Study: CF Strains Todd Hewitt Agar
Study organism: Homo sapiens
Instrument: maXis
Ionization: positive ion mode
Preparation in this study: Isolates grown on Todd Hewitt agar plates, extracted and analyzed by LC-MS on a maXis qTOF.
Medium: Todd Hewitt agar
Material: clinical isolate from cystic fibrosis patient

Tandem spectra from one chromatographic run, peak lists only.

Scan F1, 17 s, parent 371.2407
{"productMz": [254.1610,195.1126,118.0867,140.0683,194.1295,255.1632,167.1172,196.1174,125.0704,237.1330,162.0496,257.0964,119.0896,254.2122],
 "intensity": [100,95,51,35,28,14,14,12,9,9,8,8,7,4]}

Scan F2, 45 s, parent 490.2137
{"productMz": [203.1021,217.0819,189.0849,274.1364,144.0668,204.1033,217.1210,84.0426,242.1116,145.0595,171.0767,218.0820,230.1205,292.1185,312.1100,201.1215,222.0533,205.1062,256.1217,129.0687,169.0956,133.0606,213.0813,109.8688,141.1006,385.1678,136.0777,169.0589,153.0659,127.0855,146.0997,244.1019,359.1216,487.1418,179.0805,226.0834],
 "intensity": [100,65,29,16,13,11,9,8,8,8,8,8,8,8,8,7,7,7,7,7,6,6,6,6,5,5,5,5,5,5,5,5,5,5,5,5]}

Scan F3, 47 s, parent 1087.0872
{"productMz": [922.0085,923.0079,166.0866,120.0826,922.1405,923.9998,723.9451,188.0638],
 "intensity": [100,40,21,8,7,7,7,4]}

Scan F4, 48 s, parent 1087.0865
{"productMz": [922.0066,166.0855,923.0110,922.1358,120.0851,924.0135,259.1512,188.0687,291.0681,778.5535,849.5304,645.2405],
 "intensity": [100,27,17,10,8,7,5,5,5,5,5,5]}

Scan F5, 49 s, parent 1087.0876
{"productMz": [922.0125,923.0096,166.0855,924.0113,564.1539,120.0775,167.0878,188.0648,235.1049],
 "intensity": [100,50,12,7,6,6,6,6,5]}

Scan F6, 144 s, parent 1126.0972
{"productMz": [205.0961,188.0704,921.9989,206.0956,950.4377,1031.7467,68.0920,526.2734,144.0787,279.1264,403.1925,301.1038,510.1637,227.0787,146.0644,204.8770,330.1478,962.2164,458.9229,512.8073,190.0767,307.0209,630.2454,189.0722,527.1494,204.7576,838.2866,596.6497,839.0638,1061.1858,1096.0482,472.0855,771.7292,861.3214,789.3067,524.2597],
 "intensity": [100,95,31,23,15,14,14,13,13,13,12,12,12,12,11,11,11,11,10,10,10,10,10,10,10,10,10,9,9,9,9,9,9,9,8,8]}

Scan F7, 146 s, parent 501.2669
{"productMz": [203.1026,283.0906,157.1333,244.1332,241.0821,185.1275,204.1060,300.1140,86.0973,101.9871,441.2010,254.1135,317.1458,242.0825,158.1384,196.0736,115.0951,187.1075,299.1675,97.0436,190.0879,226.0755,253.1227,167.0860,186.1319,228.1352,155.0339,184.1006,217.0550,188.0663,229.1496,373.1544,219.0953,283.1335,266.1554,297.1572],
 "intensity": [100,49,45,39,35,27,24,24,20,19,18,17,16,15,15,15,15,15,15,14,14,14,14,14,14,14,14,14,14,13,13,13,13,13,13,13]}

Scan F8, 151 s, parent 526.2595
{"productMz": [110.0712,227.1110,188.0720,181.1114,508.2648,341.2171,219.0656,244.1648,275.1121,230.1425,234.1243,253.1192,86.0971,236.9617,254.1513,286.1376,327.9879,417.1667,233.9510,98.0586,205.1048,290.1803,328.2039,121.0411,159.0730,209.1013,526.2622,264.0512,187.1061,439.2717,138.0606,226.1193,263.0992,286.1847,312.0678,334.1512],
 "intensity": [100,45,27,26,25,25,24,20,19,18,18,17,17,17,16,16,16,15,15,15,15,15,15,15,15,15,15,14,14,14,14,14,14,14,14,14]}

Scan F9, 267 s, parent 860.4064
{"productMz": [244.1310,229.1545,209.0898,614.2455,374.1377,120.0786,588.2275,227.0974,707.3536,360.1987,457.1917,201.1233,615.7474,544.9702,621.5820,235.1401,230.1119,109.0452,428.2185,765.2763,315.1693,803.4212,656.3937,765.0619,201.0313,858.2615,124.9410,261.1260,514.2399,560.3010,671.9460,586.2838,116.0738,216.1303,312.9393,327.1999],
 "intensity": [100,51,43,41,32,32,31,30,29,27,27,22,22,22,22,22,21,21,21,21,20,20,20,20,20,20,20,20,20,19,19,19,19,18,18,18]}

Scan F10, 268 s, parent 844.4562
{"productMz": [245.1116,360.1822,838.5002,444.2567,841.4450,844.4536,839.4990,155.1008,322.1712,827.4329,247.1429,587.0605,842.5352,325.1841,326.2014,525.3170,821.4860,434.2329,583.3190,665.8749,721.8939,185.1622,246.1166,611.0168,697.2817,120.0820,244.1270,263.1285,391.1891,532.1232,199.0746,215.1410,832.4390,395.2691,437.1956,710.1647],
 "intensity": [100,31,29,25,24,23,22,21,21,20,19,19,19,18,18,18,18,18,17,17,17,17,17,17,16,16,16,16,16,16,16,15,15,15,15,15]}

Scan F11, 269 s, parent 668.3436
{"productMz": [473.2758,474.2797,229.1537,360.1881,230.1119,244.1277,341.1835,489.7501,246.1189,600.3272,573.3516,157.0852,245.1359,159.0948,326.1834,497.7585,376.2266,615.2156,259.1387,116.0724,367.6681,533.3437,298.2102,446.7072,489.2677,227.0983,635.9735,242.1896,417.7520,593.3290,254.9033,555.2001,263.1382,401.2396,488.2818,617.2981],
 "intensity": [100,33,9,9,8,8,8,7,7,7,7,7,7,7,7,7,6,6,6,6,6,6,6,6,6,6,6,6,6,6,6,6,6,6,6,6]}

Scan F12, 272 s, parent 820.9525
{"productMz": [360.1911,361.1939,707.3919,344.1790,459.2553,707.9153,725.4212,707.8803,263.1335,245.1209,244.1263,725.5082,708.8892,361.2398,805.3947,228.1365,627.8674,820.9549,230.1142,708.3979,200.1457,342.1936,309.2263,215.1407,326.1651,341.1060,147.0744,675.2946,752.8876,361.0047,343.1982,394.2260,360.2675,759.3707,308.1960,753.4113],
 "intensity": [100,35,21,21,15,15,14,13,13,13,12,11,11,11,11,11,10,9,9,8,8,8,8,8,8,7,7,7,7,7,7,7,7,7,7,7]}
